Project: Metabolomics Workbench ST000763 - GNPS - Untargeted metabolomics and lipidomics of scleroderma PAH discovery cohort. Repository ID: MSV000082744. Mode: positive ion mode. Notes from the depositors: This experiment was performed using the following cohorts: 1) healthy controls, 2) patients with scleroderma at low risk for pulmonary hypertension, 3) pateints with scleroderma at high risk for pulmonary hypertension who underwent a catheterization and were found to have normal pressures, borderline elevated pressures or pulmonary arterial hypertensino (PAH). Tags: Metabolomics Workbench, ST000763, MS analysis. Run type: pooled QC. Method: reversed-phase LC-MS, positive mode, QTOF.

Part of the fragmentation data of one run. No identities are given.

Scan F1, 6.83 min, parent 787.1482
(125.0006, 6), (184.0732, 100), (185.0763, 15), (785.0878, 3)

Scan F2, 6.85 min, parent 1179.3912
(184.0741, 8), (429.3712, 3), (744.5975, 3), (760.5883, 6), (774.6105, 6), (775.5990, 4), (786.5978, 100), (787.6145, 10), (789.6302, 3), (794.6067, 5), (796.5854, 5), (808.5785, 5), (809.6130, 4), (810.6148, 4), (812.5920, 6), (812.6166, 4), (1162.8099, 4)

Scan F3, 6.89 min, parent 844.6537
(184.0730, 12), (786.5975, 100)

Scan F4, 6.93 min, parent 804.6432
(184.0732, 19), (663.5726, 3), (746.6041, 100)

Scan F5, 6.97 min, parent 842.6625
(184.0728, 13), (657.5763, 2), (659.5368, 2), (783.5264, 7), (786.5982, 48), (842.6547, 100)

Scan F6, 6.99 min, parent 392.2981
(71.0881, 4), (149.0233, 100), (150.0267, 50), (167.0340, 12), (168.0368, 7), (279.1587, 4), (280.1624, 8)

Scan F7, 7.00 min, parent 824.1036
(124.9980, 4), (184.0733, 100), (185.0774, 11), (651.5271, 11), (652.5262, 6), (775.5219, 10), (776.5334, 8), (794.5690, 3), (794.6071, 15), (812.6144, 65), (813.6122, 49), (824.1009, 27)

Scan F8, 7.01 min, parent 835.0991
(146.9823, 11), (184.0725, 25), (281.0504, 4), (341.0155, 4), (355.0705, 13), (356.0702, 11), (371.1004, 12), (372.0965, 11), (429.0887, 5), (430.0879, 8), (445.1211, 5), (446.1201, 10), (491.2433, 4), (629.5506, 20), (630.5411, 5), (630.5730, 4), (651.5289, 95), (652.5309, 39), (747.6080, 11), (775.5243, 100), (776.5288, 57), (811.5975, 4), (812.6126, 10), (813.6101, 13), (814.6171, 11), (833.5840, 6), (835.0933, 45)

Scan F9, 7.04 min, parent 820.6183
(184.0736, 19), (762.6001, 57), (820.6215, 100)

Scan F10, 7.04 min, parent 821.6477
(184.0734, 37), (185.0766, 6), (762.5990, 9), (763.6031, 100)

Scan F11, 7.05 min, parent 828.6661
(184.0733, 21), (770.6047, 96), (828.6599, 100)

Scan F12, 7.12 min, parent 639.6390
(88.1129, 42), (264.2722, 4), (516.5138, 2), (534.5209, 16), (552.5335, 7), (566.2435, 2), (622.3068, 4), (639.6361, 100)

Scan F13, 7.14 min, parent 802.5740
(184.0720, 4), (185.0776, 1), (385.2728, 22), (418.3053, 13), (508.2798, 2), (661.5540, 7), (784.5593, 1), (789.6169, 1), (790.6156, 1), (794.6108, 2), (796.6161, 1), (797.6246, 1), (798.6288, 1), (802.5754, 100)

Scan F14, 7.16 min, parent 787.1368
(124.9989, 3), (184.0731, 100), (185.0757, 17)

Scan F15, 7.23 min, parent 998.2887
(221.0827, 1), (223.0647, 1), (267.0040, 2), (281.0492, 5), (297.0824, 1), (341.0122, 4), (355.0701, 15), (371.1014, 15), (415.0327, 1), (429.0870, 12), (445.1185, 11), (503.1090, 8), (519.1366, 3), (651.1323, 1), (741.1956, 1), (921.6005, 1), (947.2426, 1), (963.2446, 10), (998.2830, 100)

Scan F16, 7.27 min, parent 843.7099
(184.0735, 29), (463.3346, 4), (615.5602, 9), (681.6143, 5), (756.5729, 11), (783.4946, 3), (783.6328, 7), (784.5301, 10), (785.6530, 100), (815.6373, 5), (826.6653, 4), (836.6064, 4), (837.6106, 6)

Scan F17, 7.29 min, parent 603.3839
(88.1142, 100), (89.1166, 28), (223.0542, 12), (279.1078, 7), (370.3416, 15), (453.4070, 11), (586.5103, 25)

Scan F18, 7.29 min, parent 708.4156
(88.1128, 13), (369.3501, 2), (557.4580, 4), (593.5108, 1), (593.5358, 3), (651.1815, 2), (651.2112, 3), (667.2373, 43), (673.5093, 2), (691.5471, 2), (708.4121, 100)

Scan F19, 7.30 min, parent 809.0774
(124.9989, 5), (146.9821, 9), (184.0728, 90), (601.5183, 8), (612.5746, 6), (624.5762, 6), (625.5740, 77), (626.5266, 16), (626.5990, 6), (628.6021, 8), (650.5812, 12), (667.5623, 29), (723.5706, 9), (725.5386, 4), (748.5672, 25), (749.5555, 100), (750.5838, 4), (751.5798, 7), (774.5599, 13), (774.6058, 7), (781.6166, 22), (783.6008, 27), (783.6407, 32), (783.6768, 11), (784.5733, 24), (784.6212, 41), (785.6337, 4), (795.6537, 14), (796.6335, 20), (797.6144, 9), (799.5947, 7), (799.6805, 9), (806.5701, 7), (806.6844, 5)

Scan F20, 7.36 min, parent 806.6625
(184.0729, 100), (185.0771, 13), (623.6167, 4), (665.5857, 12), (747.5999, 12), (748.6013, 8), (748.6315, 7)

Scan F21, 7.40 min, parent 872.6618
(184.0727, 11), (219.1747, 4), (785.6506, 2), (813.5772, 3), (814.6340, 54), (872.6503, 100)

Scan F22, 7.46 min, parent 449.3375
(59.0637, 64), (410.3074, 2), (419.3108, 11), (449.3370, 100)

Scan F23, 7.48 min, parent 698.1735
(521.1357, 11), (594.1654, 18), (638.1614, 100), (656.1651, 14), (681.4740, 3), (698.1791, 72)

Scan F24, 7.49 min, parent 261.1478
(98.9760, 100), (99.9811, 11), (109.1027, 3), (139.9976, 11), (140.0093, 4), (158.9922, 12), (159.0036, 12), (159.0330, 16), (159.0632, 8), (160.0009, 8), (160.0411, 4), (191.0793, 22), (201.0628, 23), (220.0680, 9), (243.1162, 10)

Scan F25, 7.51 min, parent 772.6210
(184.0737, 14), (631.5646, 15), (772.6163, 100)

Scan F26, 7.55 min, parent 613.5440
(265.2469, 3), (313.2740, 13), (314.2841, 22), (315.2859, 19), (316.2866, 14), (337.2771, 6), (338.2789, 23), (339.2810, 22), (340.2827, 12), (341.3002, 6), (578.5202, 100), (596.5139, 6), (596.5429, 4), (613.5519, 83)

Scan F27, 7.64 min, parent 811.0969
(184.0744, 12), (626.5817, 18), (627.5880, 73), (628.6007, 8), (750.5809, 14), (751.5814, 100), (752.5780, 13), (752.6202, 4), (787.6817, 5)

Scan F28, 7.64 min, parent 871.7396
(184.0737, 15), (813.6831, 100), (871.7369, 18)

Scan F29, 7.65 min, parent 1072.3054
(221.0837, 1), (223.0603, 1), (266.9986, 1), (281.0510, 3), (297.0807, 1), (341.0195, 3), (355.0700, 12), (371.1013, 13), (415.0367, 1), (429.0888, 9), (445.1192, 9), (503.1074, 4), (519.1365, 2), (577.1302, 1), (799.1654, 1), (1021.2545, 1), (1037.2678, 10), (1072.3036, 100)

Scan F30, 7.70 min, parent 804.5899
(184.0731, 4), (385.2742, 11), (413.2654, 11), (414.2693, 11), (420.3235, 6), (508.2808, 1), (621.4831, 1), (642.6337, 1), (663.5696, 3), (745.4756, 1), (761.5407, 1), (786.5755, 1), (804.5843, 100)

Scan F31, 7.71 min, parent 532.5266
(89.0626, 6), (115.0214, 3), (143.0162, 24), (151.0966, 42), (161.0266, 4), (329.2149, 33), (333.2996, 7), (347.2351, 3), (515.3510, 6), (515.4157, 96), (515.5020, 4), (532.5325, 100)

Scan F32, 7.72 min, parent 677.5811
(59.0636, 15), (445.3690, 2), (484.1166, 1), (558.1596, 3), (579.5367, 19), (616.1678, 5), (617.1829, 39), (660.5382, 2), (677.5845, 100)

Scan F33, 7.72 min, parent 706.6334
(88.0738, 5), (88.1152, 59), (100.1142, 6), (184.0746, 30), (589.5635, 5), (706.6346, 100)

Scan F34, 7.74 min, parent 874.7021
(184.0737, 60), (787.6710, 8), (815.5880, 4), (815.6935, 7), (816.6646, 100)

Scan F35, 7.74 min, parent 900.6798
(184.0731, 16), (813.6846, 83), (841.6012, 4), (842.6679, 8), (900.6814, 100)

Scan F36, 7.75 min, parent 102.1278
(57.0732, 2), (58.0695, 3), (60.0481, 48), (60.0846, 38), (102.1295, 100)

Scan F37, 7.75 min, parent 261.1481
(98.9759, 100), (99.9757, 18), (99.9850, 9), (139.9975, 46), (140.9552, 11), (141.0042, 33), (142.0406, 5), (158.9938, 40), (159.0302, 49), (160.0080, 40), (160.0386, 32)

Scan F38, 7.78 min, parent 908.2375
(207.0358, 1), (223.0643, 1), (266.9988, 2), (281.0505, 5), (297.0828, 2), (341.0226, 6), (355.0704, 18), (371.1019, 20), (415.0408, 1), (429.0920, 8), (445.1174, 15), (503.1086, 3), (519.1412, 2), (521.1125, 1), (823.6570, 1), (850.6647, 6), (876.6835, 2), (908.2384, 100)

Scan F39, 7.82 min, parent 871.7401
(184.0731, 15), (811.6613, 4), (813.6826, 100), (871.7341, 47)

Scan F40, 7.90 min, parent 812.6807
(184.0736, 31), (264.2675, 5), (265.2726, 5), (614.6157, 6), (627.5306, 5), (631.6255, 5), (632.6284, 18), (640.6002, 10), (650.6373, 3), (764.5924, 23), (794.6770, 58), (801.6846, 100)
